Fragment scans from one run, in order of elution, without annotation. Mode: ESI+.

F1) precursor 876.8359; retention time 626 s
LARGE (over 15%): 575.503	576.508	577.514	578.523	579.526	601.520	602.524	603.527	859.767. SMALL (up to 15%): 552.508	553.510	574.489	580.538	581.543	604.537	605.542	841.756.

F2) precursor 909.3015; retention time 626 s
LARGE (over 15%): 606.847	607.859	909.298. SMALL (up to 15%): 576.518	577.517	578.524	579.530	601.507	602.526	603.517	604.830	605.835	605.860	608.857	609.865	610.880	610.906	611.884	625.513	627.541	628.512	653.539.

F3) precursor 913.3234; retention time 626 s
LARGE (over 15%): 608.862	609.867	610.875	913.324. SMALL (up to 15%): 264.268	287.239	591.536	592.539	607.852	611.878	612.888	613.516	613.886	614.523	614.626	625.525	626.529	894.864	895.873	896.781.

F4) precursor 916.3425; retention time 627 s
LARGE (over 15%): 611.880	612.887	613.893	916.343. SMALL (up to 15%): 610.871.

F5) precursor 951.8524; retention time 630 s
LARGE (over 15%): 604.536	605.550	606.556	650.522	652.539	934.802. SMALL (up to 15%): 311.236	341.305	603.536	628.542	630.554	649.521	651.536	933.887.

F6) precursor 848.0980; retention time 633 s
LARGE (over 15%): 549.489	550.501	551.496	574.491	574.537	575.504	576.520	577.528	602.526. SMALL (up to 15%): 237.215	548.463	548.485	549.513	573.498	573.515	575.525	575.540	576.491	577.505.

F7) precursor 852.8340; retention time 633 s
LARGE (over 15%): 551.502	552.508	553.511	577.521	578.523	579.527. SMALL (up to 15%): 550.490	581.538	835.760.

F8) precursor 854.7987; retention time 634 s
LARGE (over 15%): 579.527	580.529	581.534	854.803. SMALL (up to 15%): 552.506	553.512	554.518	555.519	577.510	578.527	582.541	607.559.

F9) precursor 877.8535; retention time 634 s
LARGE (over 15%): 575.504	576.507	577.517	578.521	579.534	580.534	603.533	604.537	860.781. SMALL (up to 15%): 265.252	580.102	605.556	606.548	875.006.

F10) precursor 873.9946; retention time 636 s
LARGE (over 15%): 573.488	574.495	575.501	576.511	577.518	599.507	600.511	601.517	856.748. SMALL (up to 15%): 265.273	578.523	591.523	602.507	602.536	603.534	758.568	856.712	856.883.

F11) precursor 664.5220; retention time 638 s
LARGE (over 15%): 369.353. SMALL (up to 15%): 147.112	233.226	367.342	383.147	440.210	495.272	552.324	608.410.

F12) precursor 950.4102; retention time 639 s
LARGE (over 15%): 613.894	645.947	950.414. SMALL (up to 15%): 612.871	614.894	644.937	646.947	651.553	677.571.

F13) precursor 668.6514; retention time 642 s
LARGE (over 15%): 369.353	370.356	371.360.

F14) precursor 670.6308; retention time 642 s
LARGE (over 15%): 369.362	370.355	371.358	372.364	373.367	670.634. SMALL (up to 15%): 259.236	653.630.

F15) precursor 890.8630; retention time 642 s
LARGE (over 15%): 577.520	589.521	591.535	593.550	603.536	617.551. SMALL (up to 15%): 605.552	873.792.

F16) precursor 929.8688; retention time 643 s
LARGE (over 15%): 579.534	580.538	605.551	606.555	627.536	628.539	629.551	630.554	632.565	655.562	656.569	912.813. SMALL (up to 15%): 289.251	578.523	601.519	602.523	603.537	604.536	608.572	631.566	894.803	911.899.

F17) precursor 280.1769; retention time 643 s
LARGE (over 15%): 149.023	150.027	206.089. SMALL (up to 15%): 121.028	205.086.

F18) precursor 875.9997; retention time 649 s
LARGE (over 15%): 575.505	576.508	577.521	578.524	601.519	602.524	858.772. SMALL (up to 15%): 603.541	604.534.

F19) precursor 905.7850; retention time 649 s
LARGE (over 15%): 603.536	604.540	605.552	606.554	608.570	632.571. SMALL (up to 15%): 576.509	577.520	578.524	607.570	631.568	888.813	902.951.

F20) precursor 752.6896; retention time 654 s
LARGE (over 15%): 88.110	102.092	369.360	752.691. SMALL (up to 15%): 60.047	89.120	102.128	392.295	735.549.

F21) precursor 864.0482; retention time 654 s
LARGE (over 15%): 563.540	564.544	578.524	589.559	590.560	846.801. SMALL (up to 15%): 565.549	566.559	577.522	604.535.

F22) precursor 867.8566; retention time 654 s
LARGE (over 15%): 579.536	580.540.

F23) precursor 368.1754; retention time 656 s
LARGE (over 15%): 88.112	89.117. SMALL (up to 15%): 273.258	287.280	323.319.

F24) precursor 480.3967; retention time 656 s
LARGE (over 15%): 88.113	89.116	167.994	480.397. SMALL (up to 15%): 89.068	297.090	462.227	462.257	463.383.

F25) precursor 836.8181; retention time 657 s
LARGE (over 15%): 537.521	563.541	577.517	819.779. SMALL (up to 15%): 184.073	551.509	565.556.

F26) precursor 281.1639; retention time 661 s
LARGE (over 15%): 149.023	150.027	151.029	207.091	281.167. SMALL (up to 15%): 205.085	206.089.

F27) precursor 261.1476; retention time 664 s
LARGE (over 15%): 98.975	124.114	159.029	160.004	160.028	205.188. SMALL (up to 15%): 95.085.

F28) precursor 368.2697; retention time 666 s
LARGE (over 15%): 88.112	89.116	368.265. SMALL (up to 15%): 90.118	281.093.

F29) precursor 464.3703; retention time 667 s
LARGE (over 15%): 74.098	464.374. SMALL (up to 15%): 88.116	165.038	223.059	405.099	429.343	431.076	447.362.

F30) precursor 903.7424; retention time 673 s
LARGE (over 15%): 602.522	603.538	604.540. SMALL (up to 15%): 601.525	606.556	630.556	886.800.

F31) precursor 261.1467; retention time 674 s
LARGE (over 15%): 88.109	98.976	141.005	160.002	160.057	200.934	200.985	201.058	243.128.

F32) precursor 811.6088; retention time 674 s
LARGE (over 15%): 751.590	811.610. SMALL (up to 15%): 184.072	185.076	323.234	369.354	769.632	794.520.

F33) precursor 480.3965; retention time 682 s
LARGE (over 15%): 88.112	89.116	167.993	480.398. SMALL (up to 15%): 462.247	463.368	463.385.

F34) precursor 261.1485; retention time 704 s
LARGE (over 15%): 62.983	88.110	98.976	99.981	140.002	141.009	142.034	156.984	158.996	159.031	159.999	201.059	226.146	242.974. SMALL (up to 15%): 54.992	97.994	144.156	160.034	160.041	201.073	201.106	243.010.

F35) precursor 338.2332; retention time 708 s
LARGE (over 15%): 59.062	60.065	60.082. SMALL (up to 15%): 88.112	149.022	279.157	303.305	321.319.

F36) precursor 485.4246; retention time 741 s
LARGE (over 15%): 59.062	301.145	485.430. SMALL (up to 15%): 71.062	207.092	216.975	226.999	253.040	256.263	301.128	301.160	302.139	309.103	311.051	353.086	365.146	384.339	425.186	425.203	425.970	441.062	467.412.

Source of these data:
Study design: Plasma from bariatric weight loss clinic patients with different glycemic status (normoglycemic, pre-diabetic, diabetic) and with or without neuropathy was profiled by untargeted metabolomics. The design allows comparing glycemic groups and neuropathy status.
Method: reversed-phase LC-MS positive mode QTOF
Run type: pooled QC
Study: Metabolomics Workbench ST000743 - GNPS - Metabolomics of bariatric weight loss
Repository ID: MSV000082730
